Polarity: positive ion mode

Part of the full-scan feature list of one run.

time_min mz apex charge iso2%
0.70 640.879 2.3e2 - -
0.70 638.883 1.8e2 - -
0.70 225.989 1.5e2 - -
0.70 639.888 1.5e2 - -
0.70 413.880 1.4e2 - -
0.70 184.962 1.3e2 - -
0.70 183.965 1.0e2 - -
0.70 669.837 8.8e1 - -
0.70 524.905 6.9e1 - -
0.70 444.831 6.0e1 - -
0.70 129.034 5.3e1 - -
0.70 100.026 5.3e1 - -
0.71 110.002 7.5e2 - -
0.71 223.988 4.0e2 - -
0.71 182.962 3.5e2 - -
0.71 200.973 3.3e2 - -
0.71 111.010 2.9e2 - -
0.71 112.006 2.7e2 - -
0.71 213.917 1.7e2 - -
0.71 254.943 1.5e2 - -
0.71 224.992 1.4e2 - -
0.71 114.989 1.4e2 - -
0.71 128.021 1.2e2 - -
0.71 268.949 1.2e2 - -
0.71 201.976 1.1e2 - -
0.71 670.835 1.0e2 - -
0.71 202.972 9.8e1 - -
0.71 672.829 8.5e1 1 -
0.71 415.876 8.4e1 - -
0.71 410.922 7.5e1 - -
0.71 411.920 6.1e1 - -
0.72 140.963 1.9e2 - -
0.72 151.037 1.1e2 - -
0.72 214.918 8.9e1 - -
0.72 255.943 6.8e1 - -
0.73 112.968 7.3e1 - -
0.73 231.924 6.8e1 - -
0.75 320.867 4.4e2 - -
0.77 510.785 1.3e2 - -
0.77 1030.531 1.2e2 - -
0.77 930.588 9.8e1 - -
0.77 1014.551 7.4e1 - -
0.77 594.744 7.3e1 - -
0.77 1352.397 6.6e1 - -
0.78 526.757 5.6e2 - -
0.78 274.874 4.2e2 - -
0.78 442.796 4.2e2 - -
0.78 528.755 2.4e2 - -
0.78 444.794 1.7e2 - -
0.78 946.564 1.6e2 - -
0.78 628.692 1.5e2 - -
0.78 948.563 1.5e2 - -
0.78 190.914 1.4e2 - -
0.78 864.597 1.4e2 - -
0.78 1200.452 1.1e2 1 -
0.78 1124.463 8.0e1 - -
0.78 1216.435 6.8e1 - -
0.78 1100.503 6.6e1 - -
0.78 1536.292 6.2e1 - -
0.78 1074.505 6.2e1 - -
0.78 1184.477 6.1e1 - -
0.78 1098.510 6.1e1 - -
0.78 1165.455 5.8e1 - -
0.79 290.845 3.3e3 - -
0.79 206.881 1.9e3 - -
0.79 542.728 1.4e3 1 55
0.79 292.846 1.2e3 1 14
0.79 458.766 1.1e3 - -
0.79 122.922 1.1e3 - -
0.79 208.885 6.4e2 - -
0.79 460.766 5.3e2 - -
0.79 374.809 2.4e2 - -
0.79 710.654 2.3e2 - -
0.79 124.924 2.2e2 - -
0.79 626.691 2.1e2 - -
0.79 546.728 2.0e2 - -
0.79 794.616 1.8e2 - -
0.79 694.680 1.8e2 - -
0.79 610.718 1.8e2 - -
0.79 878.578 1.7e2 - -
0.79 712.653 1.6e2 - -
0.79 780.635 1.6e2 - -
0.79 778.638 1.5e2 - -
0.79 358.837 1.4e2 - -
0.79 964.533 1.4e2 - -
0.79 1116.484 1.3e2 - -
0.79 462.766 1.2e2 - -
0.79 1114.488 1.2e2 - -
0.79 800.571 1.1e2 - -
0.79 1284.411 1.1e2 - -
0.79 207.893 1.1e2 - -
0.79 376.806 9.2e1 - -
0.79 1202.429 8.8e1 - -
0.79 950.553 8.7e1 - -
0.79 1214.428 8.5e1 - -
0.79 459.776 8.4e1 - -
0.79 1368.377 7.6e1 1 -
0.79 1290.386 7.2e1 1 -
0.79 1040.516 7.1e1 - -
0.79 963.542 6.2e1 - -
0.79 1468.317 6.1e1 - -
0.79 999.531 6.0e1 - -
0.79 990.530 5.7e1 - -
0.79 1207.430 5.6e1 - -
0.79 1244.414 5.3e1 - -
0.79 1050.498 8.8e1 - -
0.79 210.884 5.6e1 - -
0.79 1538.300 5.5e1 - -
0.79 989.554 5.3e1 - -
0.81 212.849 4.7e2 - -
0.81 214.848 1.3e2 - -
0.82 104.101 6.8e2 - -
0.82 185.034 2.2e2 - -
0.82 304.151 1.7e2 - -
0.82 105.111 1.2e2 - -
0.83 184.075 3.9e2 - -
0.83 305.135 2.9e2 1 -
0.83 448.753 6.6e1 - -
0.84 298.992 5.7e1 - -
0.85 148.058 6.5e2 1 -
0.85 130.048 4.1e2 1 -
0.85 104.071 1.8e2 - -
0.85 102.055 1.3e2 - -
0.87 215.018 1.2e2 - -
0.87 118.087 6.4e1 - -
0.90 455.114 7.3e2 1 -
0.92 263.016 4.3e2 - -
0.92 116.068 4.3e2 - -
0.92 161.092 7.3e1 - -
0.93 293.066 3.5e2 - -
0.93 427.093 1.1e2 - -
0.94 381.068 2.7e3 - -
0.94 723.196 3.0e2 - -
0.94 1065.311 1.4e2 - -
0.94 666.175 8.3e1 - -
0.94 324.058 5.9e1 - -
0.95 543.130 6.8e2 1 -
0.95 383.078 5.5e2 1 -
0.95 365.104 4.8e2 1 -
0.95 325.112 4.7e2 - -
0.95 335.064 3.8e2 - -
0.95 145.050 1.8e2 - -
0.95 325.043 1.3e2 - -
0.95 712.194 1.3e2 1 -
0.95 576.100 1.3e2 - -
0.95 123.055 1.2e2 - -
0.95 783.214 1.1e2 - -
0.95 279.049 1.0e2 - -
0.95 261.038 1.0e2 - -
0.95 163.061 9.3e1 - -
0.95 541.132 9.0e1 2 -
0.95 1032.303 7.1e1 - -
0.95 441.099 6.5e1 - -
0.95 885.246 6.3e1 - -
0.95 1080.267 6.1e1 - -
0.95 618.238 6.1e1 - -
0.96 348.068 7.2e2 1 -
0.96 276.118 3.9e2 - -
0.96 738.151 2.5e2 1 -
0.96 514.126 1.1e2 - -
0.96 558.087 9.2e1 - -
0.96 476.165 8.5e1 - -
0.96 837.136 7.9e1 - -
0.96 396.037 1.3e2 - -
0.96 837.127 7.4e1 - -
0.96 836.128 6.7e1 - -
0.99 247.046 7.7e1 - -
0.99 517.001 6.0e1 - -
1.01 118.086 8.9e1 - -
1.18 276.122 7.4e1 - -
1.29 118.086 1.4e2 - -
1.30 261.061 5.6e1 - -
1.31 348.068 7.2e2 - -
1.31 484.119 6.2e1 - -
1.33 349.077 9.5e1 - -
1.36 185.011 9.1e1 - -
1.37 141.960 5.5e1 - -
1.42 150.061 8.8e1 - -
1.42 133.032 6.2e1 - -
1.45 150.059 8.5e1 - -
1.48 169.012 2.0e2 - -
1.49 169.015 1.9e2 - -
1.49 227.018 1.8e2 - -
1.49 242.992 1.1e2 - -
1.49 449.973 8.8e1 - -
1.49 450.984 7.7e1 - -
1.49 405.988 7.1e1 - -
1.49 113.023 6.7e1 - -
1.49 143.036 5.9e1 - -
1.49 125.024 5.6e1 - -
1.49 141.019 5.3e1 - -
1.51 337.089 2.0e2 2 -
1.51 322.084 6.6e1 - -
1.51 442.979 6.5e1 - -
1.51 393.982 4.7e2 - -
1.51 438.980 3.5e2 - -
1.51 129.018 2.8e2 - -
1.51 139.003 2.5e2 - -
1.51 215.017 2.1e2 - -
1.51 440.977 1.3e2 - -
